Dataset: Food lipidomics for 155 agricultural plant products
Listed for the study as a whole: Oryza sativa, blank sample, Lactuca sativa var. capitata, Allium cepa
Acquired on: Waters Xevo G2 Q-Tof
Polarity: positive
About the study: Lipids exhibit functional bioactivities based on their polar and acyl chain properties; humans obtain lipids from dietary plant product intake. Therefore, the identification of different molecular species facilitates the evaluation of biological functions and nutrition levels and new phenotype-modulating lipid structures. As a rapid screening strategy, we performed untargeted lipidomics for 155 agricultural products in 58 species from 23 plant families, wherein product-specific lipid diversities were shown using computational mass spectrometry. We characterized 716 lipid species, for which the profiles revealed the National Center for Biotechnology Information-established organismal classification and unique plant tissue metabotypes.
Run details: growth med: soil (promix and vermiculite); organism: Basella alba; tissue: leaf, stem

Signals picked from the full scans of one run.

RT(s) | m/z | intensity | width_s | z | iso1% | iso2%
405 | 882.686 | 1.4e3 | 7 | 1 | 55 | -
405 | 910.729 | 5.5e2 | 9 | - | - | -
405 | 917.735 | 5.1e2 | 8 | - | - | -
405 | 593.469 | 5.0e2 | 9 | - | - | -
405 | 909.520 | 3.8e2 | 15 | - | - | -
405 | 891.708 | 3.5e2 | 10 | - | - | -
406 | 897.702 | 9.2e2 | 7 | - | - | -
406 | 874.598 | 6.4e2 | 9 | - | - | -
406 | 895.518 | 3.2e2 | 8 | - | - | -
407 | 720.654 | 1.1e3 | 6 | - | - | -
407 | 1094.874 | 6.1e2 | 8 | - | - | -
407 | 895.560 | 4.9e2 | 12 | - | - | -
407 | 902.763 | 4.5e2 | 7 | - | - | -
407 | 147.938 | 4.0e2 | 9 | - | - | -
408 | 1057.785 | 1.2e3 | 7 | - | - | -
408 | 714.515 | 6.8e2 | 10 | - | - | -
408 | 409.377 | 4.5e2 | 7 | - | - | -
408 | 190.963 | 4.2e2 | 11 | - | - | -
408 | 594.469 | 3.8e2 | 15 | - | - | -
409 | 749.626 | 1.7e3 | 8 | 1 | 59 | -
409 | 760.571 | 1.2e3 | 5 | - | - | -
409 | 142.123 | 4.2e2 | 45 | - | - | -
410 | 471.494 | 1.0e3 | 6 | - | - | -
410 | 690.506 | 9.5e2 | 9 | - | - | -
410 | 698.643 | 7.2e2 | 7 | 1 | 55 | 68
410 | 554.440 | 6.0e2 | 10 | - | - | -
410 | 698.683 | 3.8e2 | 7 | - | - | -
411 | 1008.808 | 1.5e3 | 6 | 1 | 75 | -
411 | 805.538 | 1.4e3 | 6 | - | - | -
411 | 114.092 | 7.2e2 | 10 | - | - | -
411 | 151.121 | 5.1e2 | 8 | - | - | -
412 | 906.256 | 8.4e2 | 5 | - | - | -
412 | 1083.812 | 6.9e2 | 7 | 1 | 63 | -
412 | 898.598 | 6.1e2 | 6 | - | - | -
412 | 595.493 | 5.6e2 | 8 | - | - | -
412 | 207.159 | 4.2e2 | 6 | - | - | -
412 | 580.458 | 3.8e2 | 11 | - | - | -
412 | 682.623 | 3.4e2 | 7 | - | - | -
413 | 908.259 | 8.7e2 | 5 | - | - | -
413 | 759.562 | 7.1e2 | 25 | - | - | -
413 | 301.215 | 4.6e2 | 4 | - | - | -
414 | 907.257 | 9.0e2 | 4 | - | - | -
414 | 190.958 | 8.7e2 | 21 | - | - | -
414 | 786.613 | 7.2e2 | 7 | - | - | -
414 | 1448.964 | 5.2e2 | 7 | - | - | -
414 | 766.680 | 5.0e2 | 7 | - | - | -
414 | 717.522 | 4.2e2 | 7 | - | - | -
414 | 808.516 | 3.5e2 | 5 | - | - | -
414 | 938.762 | 1.3e3 | 4 | 1 | 62 | -
414 | 690.497 | 1.3e3 | 5 | - | - | -
414 | 169.134 | 1.1e3 | 61 | - | - | -
414 | 392.290 | 5.4e2 | 7 | - | - | -
414 | 427.380 | 5.4e2 | 6 | - | - | -
414 | 756.544 | 4.4e2 | 8 | - | - | -
414 | 787.602 | 4.3e2 | 10 | - | - | -
414 | 485.761 | 4.1e2 | 5 | - | - | -
415 | 922.681 | 1.6e3 | 5 | - | - | -
415 | 1034.778 | 1.4e3 | 6 | - | - | -
415 | 147.932 | 1.1e3 | 38 | - | - | -
415 | 784.561 | 8.1e2 | 4 | - | - | -
415 | 722.699 | 8.0e2 | 6 | - | - | -
415 | 889.756 | 6.8e2 | 4 | - | - | -
415 | 125.110 | 3.9e2 | 9 | - | - | -
415 | 943.715 | 3.8e2 | 5 | - | - | -
415 | 199.170 | 3.6e2 | 9 | - | - | -
416 | 1447.965 | 6.1e2 | 5 | - | - | -
416 | 552.434 | 5.5e2 | 5 | - | - | -
416 | 716.500 | 4.1e2 | 11 | - | - | -
416 | 1076.852 | 3.7e2 | 10 | - | - | -
417 | 786.588 | 1.0e3 | 6 | - | - | -
417 | 812.665 | 8.3e2 | 8 | 1 | 75 | -
417 | 553.430 | 7.3e2 | 5 | - | - | -
417 | 901.531 | 5.8e2 | 5 | 2 | 121 | -
417 | 710.471 | 4.3e2 | 10 | - | - | -
417 | 1449.005 | 3.9e2 | 7 | - | - | -
418 | 782.569 | 8.8e2 | 6 | - | - | -
418 | 901.754 | 7.4e2 | 3 | - | - | -
418 | 897.749 | 4.4e2 | 6 | - | - | -
418 | 789.615 | 3.7e2 | 6 | - | - | -
418 | 391.286 | 1.6e3 | 4 | - | - | -
418 | 171.151 | 6.3e2 | 13 | - | - | -
418 | 409.380 | 5.5e2 | 13 | - | - | -
418 | 155.113 | 4.6e2 | 5 | - | - | -
419 | 1061.848 | 9.9e2 | 8 | 1 | 35 | -
419 | 942.788 | 9.6e2 | 6 | - | - | -
419 | 928.779 | 7.8e2 | 3 | - | - | -
419 | 149.027 | 7.3e2 | 12 | - | - | -
419 | 955.799 | 4.4e2 | 3 | - | - | -
419 | 1447.942 | 4.0e2 | 4 | - | - | -
419 | 943.775 | 3.6e2 | 4 | - | - | -
419 | 477.366 | 3.2e2 | 5 | - | - | -
420 | 690.518 | 7.9e2 | 4 | - | - | -
420 | 985.800 | 6.8e2 | 9 | - | - | -
420 | 761.586 | 6.0e2 | 4 | - | - | -
420 | 1107.876 | 5.5e2 | 4 | - | - | -
420 | 111.089 | 5.3e2 | 2 | - | - | -
420 | 1110.803 | 1.3e3 | 4 | 1 | 42 | -
420 | 1060.819 | 1.2e3 | 6 | - | - | -
420 | 846.286 | 1.2e3 | 4 | - | - | -
420 | 866.644 | 5.1e2 | 2 | - | - | -
